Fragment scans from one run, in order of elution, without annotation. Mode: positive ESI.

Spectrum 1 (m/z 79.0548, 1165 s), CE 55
50.016		1;
51.024		4;
53.039		34;
55.019		2;
61.011		3;
62.019		1;
63.999		11;
72.938		2;
77.039		5;
79.055		100

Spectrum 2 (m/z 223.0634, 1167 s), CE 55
61.011		4;
73.047		31;
91.058		62;
93.070		26;
151.024		4;
169.034		7;
207.032		8;
209.011		100;
210.012		8;
214.986		5

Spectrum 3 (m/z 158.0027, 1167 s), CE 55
55.935		21;
60.987		3;
72.938		10;
78.998		29;
90.948		4;
97.008		100;
106.992		21;
120.024		3;
125.003		44;
128.951		5

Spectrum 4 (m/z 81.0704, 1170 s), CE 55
53.003		2;
53.039		17;
55.055		1;
65.039		3;
66.047		2;
79.055		72;
81.070		100

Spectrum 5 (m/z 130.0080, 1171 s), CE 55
78.998		3;
88.113		100;
97.008		8

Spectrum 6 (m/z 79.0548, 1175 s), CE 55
50.016		1;
51.024		4;
53.039		34;
54.043		1;
55.019		2;
61.011		4;
62.019		1;
63.998		12;
77.039		4;
79.055		100

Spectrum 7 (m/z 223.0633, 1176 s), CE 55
73.047		35;
91.058		69;
93.070		24;
151.024		4;
165.055		5;
169.034		14;
207.032		7;
209.011		100;
210.013		17;
214.985		5

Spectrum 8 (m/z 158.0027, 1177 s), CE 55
55.935		18;
60.987		3;
72.938		9;
78.998		24;
90.948		4;
97.008		100;
106.992		18;
120.024		3;
125.003		44;
128.951		4

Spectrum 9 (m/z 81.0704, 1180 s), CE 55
53.003		2;
53.039		18;
54.043		2;
65.039		3;
66.047		3;
79.055		74;
81.070		100

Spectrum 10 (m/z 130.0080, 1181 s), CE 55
78.998		4;
86.097		3;
88.113		100;
97.008		10

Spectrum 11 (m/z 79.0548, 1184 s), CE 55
50.016		1;
51.024		4;
53.039		34;
54.043		1;
55.019		2;
61.011		4;
62.019		1;
63.999		13;
77.039		4;
79.055		100

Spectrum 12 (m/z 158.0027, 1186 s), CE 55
55.935		19;
72.938		8;
78.998		27;
90.948		4;
95.049		3;
97.008		100;
106.992		20;
120.024		3;
125.003		45;
128.951		4

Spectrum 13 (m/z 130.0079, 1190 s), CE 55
55.935		3;
71.930		3;
78.998		2;
86.097		4;
88.113		100;
89.116		3;
97.008		9

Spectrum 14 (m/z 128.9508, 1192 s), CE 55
55.055		4;
55.935		20;
69.071		6;
78.998		4;
86.097		4;
88.113		100;
97.008		24;
120.024		4;
128.951		6

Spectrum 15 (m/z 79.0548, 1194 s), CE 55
51.024		4;
53.039		32;
54.043		1;
55.019		2;
61.011		4;
62.019		1;
63.999		11;
72.938		1;
77.039		5;
79.055		100

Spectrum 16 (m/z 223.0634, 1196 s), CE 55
73.047		30;
79.055		5;
91.058		54;
93.070		28;
169.035		6;
178.971		4;
207.030		12;
209.011		100;
210.011		6;
214.985		6

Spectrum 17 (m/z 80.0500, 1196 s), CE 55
51.024		2;
53.003		1;
53.039		21;
54.043		1;
61.011		1;
63.999		4;
65.039		1;
66.047		1;
77.039		2;
80.050		100

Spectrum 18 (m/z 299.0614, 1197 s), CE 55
73.047		63;
91.058		100;
227.040		9;
266.999		43;
267.999		48;
268.996		64;
283.030		39;
284.029		37;
285.028		41;
299.061		20

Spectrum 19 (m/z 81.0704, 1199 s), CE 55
53.003		2;
53.039		17;
55.055		1;
65.039		3;
66.047		2;
79.055		71;
81.070		100

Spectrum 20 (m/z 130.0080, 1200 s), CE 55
55.935		3;
71.930		3;
86.097		3;
88.113		100;
89.116		3;
97.008		9

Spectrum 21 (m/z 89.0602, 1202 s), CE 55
57.431		96;
67.748		92;
70.452		100;
77.626		100

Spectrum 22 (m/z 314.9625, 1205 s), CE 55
61.501		88;
74.607		85;
120.232		100;
134.348		85;
161.450		92;
168.825		100;
238.720		99;
244.472		94

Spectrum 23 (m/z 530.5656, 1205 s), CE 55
57.860		92;
74.514		96;
83.164		92;
92.443		100;
116.564		89;
120.636		99;
134.076		97;
147.698		94;
200.181		93;
327.427		98

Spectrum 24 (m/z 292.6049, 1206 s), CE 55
63.231		73;
64.852		80;
98.339		85;
116.317		99;
137.455		100;
200.010		86

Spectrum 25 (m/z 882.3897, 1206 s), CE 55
89.002		86;
143.938		89;
176.014		90;
191.148		92;
305.700		99;
539.814		100

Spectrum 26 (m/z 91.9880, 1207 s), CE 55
50.163		95;
51.815		100;
52.952		90;
63.641		90

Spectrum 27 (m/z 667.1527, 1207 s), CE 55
50.009		61;
51.927		68;
621.864		100;
637.826		84

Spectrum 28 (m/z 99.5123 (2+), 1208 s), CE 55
57.345		88;
64.628		77;
80.344		90;
90.103		88;
118.612		88;
173.395		100

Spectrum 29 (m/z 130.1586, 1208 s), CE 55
57.564		80;
59.794		84;
62.979		98;
66.746		91;
70.280		100;
81.834		96;
81.998		99

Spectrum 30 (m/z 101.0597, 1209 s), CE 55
72.685		90;
86.554		100;
90.668		92

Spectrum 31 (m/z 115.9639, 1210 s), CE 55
55.055		11;
57.936		38;
59.931		13;
73.930		25;
74.938		69;
75.027		29;
75.926		20;
92.949		37;
93.037		100;
97.008		41

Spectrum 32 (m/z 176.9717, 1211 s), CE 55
51.082		78;
56.341		100;
68.027		85;
101.565		89;
110.399		92;
140.443		96;
171.077		98

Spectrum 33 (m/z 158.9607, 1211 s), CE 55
54.945		83;
64.063		100;
90.089		93;
117.085		86

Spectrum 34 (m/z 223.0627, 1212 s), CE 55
73.047		18;
91.058		100;
93.070		13;
114.074		8;
155.975		8;
169.034		26;
178.971		12;
207.031		12;
209.011		20;
214.986		16

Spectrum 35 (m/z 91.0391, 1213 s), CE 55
57.936		100;
59.931		44;
65.039		39;
72.938		9;
74.938		16;
76.933		10;
84.946		12;
88.005		64;
89.002		32;
91.039		81

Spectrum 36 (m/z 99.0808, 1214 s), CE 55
53.039		6;
55.055		24;
57.034		6;
57.936		11;
79.055		37;
81.071		100;
82.074		4;
99.081		9

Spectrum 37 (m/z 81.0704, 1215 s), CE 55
52.382		96;
67.250		100

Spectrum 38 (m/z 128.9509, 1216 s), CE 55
50.425		70;
59.450		81;
59.851		100;
64.344		71;
66.412		70;
86.220		79;
99.234		84

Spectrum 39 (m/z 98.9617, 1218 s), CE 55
55.055		11;
66.999		3;
79.055		14;
81.070		100

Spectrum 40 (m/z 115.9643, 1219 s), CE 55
51.634		72;
54.036		81;
64.609		87;
69.579		100;
113.498		90

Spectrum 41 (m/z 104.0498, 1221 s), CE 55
51.371		80;
57.124		75;
72.777		93;
82.140		100;
94.494		86

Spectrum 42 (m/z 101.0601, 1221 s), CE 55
56.910		98;
57.957		93;
62.087		94;
64.883		100;
66.977		98;
69.896		92;
76.040		96;
79.067		96;
82.892		96;
95.874		92

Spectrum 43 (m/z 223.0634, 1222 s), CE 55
51.812		88;
63.029		87;
67.273		97;
79.633		94;
117.220		100

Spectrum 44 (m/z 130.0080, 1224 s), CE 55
55.935		35;
69.071		7;
71.930		9;
88.113		100;
88.969		3;
97.008		43;
107.951		7;
108.958		4;
120.024		17;
125.961		23

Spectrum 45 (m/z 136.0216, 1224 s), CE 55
53.509		100;
57.531		97;
65.000		95

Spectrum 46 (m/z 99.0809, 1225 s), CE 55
51.575		94;
64.199		79;
64.203		95;
72.440		75;
81.070		100;
83.567		89

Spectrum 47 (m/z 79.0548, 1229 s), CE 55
50.016		1;
51.024		5;
53.039		34;
55.019		1;
57.936		1;
61.011		1;
63.998		6;
74.938		3;
77.039		5;
79.055		100

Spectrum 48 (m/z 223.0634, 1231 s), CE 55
55.935		10;
73.047		7;
91.058		100;
93.070		12;
177.956		11;
178.971		30;
183.991		6;
207.032		32;
209.011		12;
220.134		7

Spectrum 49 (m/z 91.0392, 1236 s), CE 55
62.091		89;
86.372		95;
89.076		100

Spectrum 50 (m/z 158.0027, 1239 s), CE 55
50.272		78;
56.686		71;
66.330		81;
85.409		73;
88.470		78;
100.284		100;
129.756		86

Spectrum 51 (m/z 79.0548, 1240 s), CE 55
50.016		1;
51.024		2;
53.039		29;
54.043		1;
55.019		2;
61.011		1;
63.999		4;
73.065		1;
77.039		4;
79.055		100

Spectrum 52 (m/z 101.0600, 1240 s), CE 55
60.999		100;
80.134		93;
93.473		89;
96.436		94

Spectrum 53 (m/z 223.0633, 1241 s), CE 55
55.935		4;
73.047		25;
91.058		37;
93.070		10;
169.035		10;
178.971		4;
196.975		5;
209.011		100;
210.012		16;
214.986		11

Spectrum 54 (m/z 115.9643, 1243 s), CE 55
55.055		12;
57.936		5;
59.050		5;
73.930		5;
74.938		11;
75.027		24;
78.998		5;
92.949		6;
93.037		100;
97.008		42

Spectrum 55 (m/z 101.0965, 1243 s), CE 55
78.911		86;
89.981		100

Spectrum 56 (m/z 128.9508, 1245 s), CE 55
52.865		100;
66.249		93;
89.222		90

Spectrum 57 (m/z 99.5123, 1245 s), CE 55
57.138		93;
58.276		74;
58.562		73;
62.913		74;
66.985		74;
69.276		78;
71.213		73;
71.320		67;
90.910		100;
94.540		96

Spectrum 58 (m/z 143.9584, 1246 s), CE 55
52.654		87;
53.961		100;
68.928		82;
72.238		92;
72.584		89;
73.410		80;
73.734		83;
106.599		94;
108.215		83;
114.697		93

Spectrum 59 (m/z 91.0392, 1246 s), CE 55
52.888		89;
55.881		95;
59.154		99;
61.631		86;
62.545		100

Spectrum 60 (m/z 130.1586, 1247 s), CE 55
61.627		82;
74.501		77;
76.093		80;
76.603		96;
110.002		88;
123.355		100

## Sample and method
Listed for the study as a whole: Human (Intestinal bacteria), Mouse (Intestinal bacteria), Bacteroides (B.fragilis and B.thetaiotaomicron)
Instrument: Thermo Q-Exactive HF
Treatment: 13C-labelled inulin tracer
Material: culture medium supernatant
Time: 24 h
Method: Fmoc-derivatization-LC-HRMS
Title: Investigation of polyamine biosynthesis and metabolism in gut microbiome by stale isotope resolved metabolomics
